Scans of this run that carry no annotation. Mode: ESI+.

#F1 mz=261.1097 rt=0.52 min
117.014/7.2
151.073/7.5
167.930/5.5
178.999/10.4
197.019/7.2
203.058/10.4
206.995/8.8
230.074/10.1
261.109/100.0

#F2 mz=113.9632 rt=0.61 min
86.058/7.3
90.946/45.5
100.945/25.3
108.956/11.8
113.963/100.0

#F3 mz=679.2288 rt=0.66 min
160.997/2.9
257.014/3.8
292.003/2.9
313.100/3.5
316.381/4.8
319.305/4.1
337.105/58.5
338.119/3.0
365.056/4.0
365.136/100.0
366.052/4.2
366.099/8.4
366.139/26.5
367.133/2.8
438.731/3.3
439.041/2.9
449.766/3.5
466.424/2.9
521.473/3.2
555.621/3.2
562.048/4.0
589.055/4.0

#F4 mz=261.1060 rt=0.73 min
105.031/4.9
116.995/4.3
118.942/6.6
151.036/6.9
179.003/5.6
191.050/5.1
229.002/8.4
238.766/6.6
242.152/4.6
249.046/8.7
261.108/100.0

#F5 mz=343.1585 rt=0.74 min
77.038/6.5
105.032/28.6
134.100/1.7
147.178/3.7
149.054/1.9
163.076/100.0
164.078/15.7
194.928/2.0
198.014/2.1
203.065/3.4
214.985/2.9
246.928/2.1
261.909/2.9
271.917/2.0
282.906/2.4
285.219/1.9
295.047/4.4
295.192/3.1
312.910/2.4
319.972/2.3

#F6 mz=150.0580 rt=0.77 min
77.034/6.5
105.032/100.0
105.144/5.3
118.942/7.9
128.014/7.0
132.004/11.0
140.922/6.2
142.062/9.3
150.062/42.1

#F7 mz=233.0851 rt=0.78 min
105.032/100.0
117.002/13.0
133.074/12.4
160.993/14.9
163.071/31.7
180.971/15.5
190.955/14.9
208.955/18.0
209.060/31.7
218.061/46.6

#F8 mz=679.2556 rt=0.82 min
146.052/3.7
204.081/3.5
240.868/3.4
254.017/3.7
336.381/2.9
337.102/63.8
338.108/16.0
365.135/100.0
366.138/20.3
366.227/3.1
384.840/3.0
409.918/4.2
417.089/3.3
436.206/3.0
437.055/4.2
456.752/3.7
482.940/4.7
493.980/4.1
507.506/3.1
508.958/4.1
601.008/3.0
634.538/4.2

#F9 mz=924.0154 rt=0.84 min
229.919/1.1
247.931/2.9
250.911/1.8
299.932/1.1
321.928/2.7
341.933/1.1
433.953/1.3
451.950/1.3
453.948/2.2
565.962/3.3
655.971/1.1
657.975/1.3
677.975/7.7
678.982/1.0
789.986/10.1
790.995/1.8
922.010/100.0
924.020/2.6

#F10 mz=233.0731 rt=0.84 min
98.974/14.1
105.031/100.0
126.017/20.7
150.970/17.8
165.152/17.8
178.997/14.8
192.980/20.7
193.012/12.6
196.990/20.0
199.929/14.8
206.928/23.0
209.067/69.6
215.017/34.1
224.996/17.8

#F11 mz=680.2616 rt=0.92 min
157.966/1.9
265.141/1.9
337.106/45.6
338.010/1.8
338.113/7.3
339.110/2.2
339.234/2.7
357.202/2.6
357.842/2.5
365.088/6.0
365.136/100.0
366.138/17.0
367.138/6.2
391.092/2.2
392.096/2.2
392.796/2.3
445.897/2.9
465.999/3.4
529.473/2.3
567.507/4.4
622.093/2.0
626.973/2.4

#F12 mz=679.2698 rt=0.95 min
215.015/2.7
337.103/35.8
338.108/10.4
340.933/2.6
362.197/2.5
365.086/4.2
365.135/100.0
366.144/15.4
367.125/2.8
367.150/4.6
392.028/2.6
394.157/3.2
394.788/2.8
407.059/3.5
410.110/2.6
416.464/3.0
430.514/2.9
444.961/3.5
448.768/3.3
491.932/3.1
515.151/2.9
587.291/3.3

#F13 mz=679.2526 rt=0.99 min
83.018/4.1
197.018/3.7
215.025/3.1
257.176/3.4
285.166/3.3
287.932/3.5
337.102/39.6
338.112/15.1
363.936/3.5
365.135/100.0
366.061/3.4
366.140/21.9
390.921/3.1
409.054/4.5
456.680/3.5
475.012/4.1
485.071/3.1
496.962/4.1
550.811/4.2
583.517/4.2
591.414/4.3
614.367/3.4

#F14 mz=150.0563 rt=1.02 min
105.033/100.0
106.034/40.9
118.985/22.7
122.018/16.7
123.013/20.5
126.997/15.9
132.001/38.6
148.102/19.7

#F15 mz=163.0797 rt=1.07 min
90.945/9.6
95.048/8.5
97.009/13.5
105.031/100.0
121.032/14.3
131.038/10.4
135.042/9.6
139.976/18.1
145.025/12.7
149.063/8.1
151.068/12.7
153.019/8.9

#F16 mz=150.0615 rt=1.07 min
90.977/9.4
105.032/100.0
150.064/78.6

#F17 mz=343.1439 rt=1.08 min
105.031/19.9
129.070/2.3
144.103/2.7
145.065/2.2
149.052/2.6
150.098/2.2
162.976/3.5
163.074/100.0
164.077/11.9
191.033/3.8
199.010/2.3
216.032/3.0
221.122/3.1
231.173/3.1
275.005/1.8
280.987/2.2
295.874/3.4
296.048/2.7
321.027/2.2
322.922/2.5
341.281/2.7

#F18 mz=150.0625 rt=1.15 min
80.988/11.6
89.058/15.2
91.052/25.4
99.001/11.6
105.032/98.7
106.039/28.6
124.072/12.5
127.032/14.7
132.006/22.8
140.008/8.5
140.026/13.0
150.063/100.0

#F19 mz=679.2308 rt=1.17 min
161.995/2.1
192.883/2.3
204.085/5.1
212.982/2.0
255.988/2.3
299.113/2.2
318.033/2.1
337.069/4.4
337.105/51.1
338.106/17.6
365.136/100.0
366.139/19.4
367.133/2.1
430.768/2.5
470.669/3.2
488.735/2.1
488.935/3.2
529.018/2.1
592.392/2.3
621.942/2.3
637.363/2.3
660.537/2.5

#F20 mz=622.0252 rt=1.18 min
124.999/4.1
197.014/4.9
201.006/4.8
204.974/3.6
205.038/4.1
227.926/3.8
245.935/6.6
267.936/4.3
269.964/4.4
283.156/3.9
318.856/5.1
393.969/11.5
422.307/5.9
447.939/3.6
451.037/4.3
527.612/4.6
539.994/5.9
545.577/6.1
565.062/4.6
587.873/3.8
594.025/4.8
622.027/100.0

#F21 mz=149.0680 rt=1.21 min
80.991/7.1
103.054/12.5
104.010/9.4
105.033/100.0
106.966/8.6
120.022/6.3
130.005/5.5
131.996/5.7
134.032/6.8
142.985/8.1

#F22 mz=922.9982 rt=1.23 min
229.923/14.4
236.955/7.6
245.938/16.2
247.932/15.7
250.911/18.8
319.926/19.9
321.927/38.5
341.936/11.3
433.941/29.9
451.949/9.6
453.948/23.6
543.966/7.8
545.960/19.1
563.971/10.0
565.963/61.7
657.971/8.7
675.966/7.8
677.978/59.5
678.985/15.1
789.986/100.0
790.991/9.5
808.008/8.9

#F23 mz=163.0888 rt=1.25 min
91.053/7.8
95.046/6.9
105.033/100.0
106.041/6.9
116.964/5.4
124.005/10.8
132.041/9.6
135.043/6.0

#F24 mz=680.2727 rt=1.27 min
90.008/3.5
190.960/3.8
287.071/3.8
337.002/4.0
337.102/53.6
338.079/3.3
338.108/6.9
339.110/4.2
365.137/100.0
366.135/17.4
367.141/4.8
370.829/3.1
378.977/3.6
387.919/4.3
399.734/3.1
420.903/3.4
436.765/4.5
505.083/4.7
559.785/3.5
594.568/4.3
638.040/3.4
639.506/4.0

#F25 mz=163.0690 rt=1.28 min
105.033/100.0
124.052/8.3
152.956/5.1

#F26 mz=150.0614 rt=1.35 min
105.032/100.0
106.034/10.5
108.941/7.6
122.020/9.9
123.023/7.9
150.064/87.1

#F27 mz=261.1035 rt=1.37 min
84.957/7.5
97.100/5.1
118.904/6.0
149.013/6.0
165.939/6.9
178.999/5.1
180.993/5.7
186.934/6.0
189.021/6.6
198.967/6.9
200.997/9.0
219.031/5.4
219.945/7.5
230.924/5.4
237.002/7.2
237.970/8.4
242.073/7.5
249.163/7.2
261.107/100.0

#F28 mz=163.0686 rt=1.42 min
95.047/16.9
105.033/100.0
106.031/13.6
130.967/14.9
139.982/14.3

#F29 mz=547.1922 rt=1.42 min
150.988/3.6
154.929/3.1
163.073/4.5
172.950/3.1
173.027/3.8
230.066/3.6
230.148/4.6
233.081/16.1
270.849/3.1
337.037/4.2
337.103/100.0
338.109/29.8
378.090/5.9
426.772/3.8
434.901/3.4
450.899/3.6
460.895/3.4
462.137/4.2
464.268/4.5
490.871/3.5
526.500/5.5
536.507/4.2

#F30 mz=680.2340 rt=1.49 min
231.912/3.1
327.862/4.1
337.063/7.1
337.107/42.1
338.069/5.7
338.115/4.4
339.122/3.2
365.134/100.0
366.078/4.1
366.140/26.2
367.105/3.4
384.785/3.4
399.861/3.2
404.437/3.8
437.993/4.0
441.005/4.7
495.781/4.7
505.003/5.2
530.370/4.4
580.858/3.8
637.530/3.5
638.312/3.4

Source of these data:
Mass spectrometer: maXis
Study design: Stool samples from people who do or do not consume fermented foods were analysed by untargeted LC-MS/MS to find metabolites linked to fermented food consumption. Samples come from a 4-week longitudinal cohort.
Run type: blank
Title: Danone fermentation study
MassIVE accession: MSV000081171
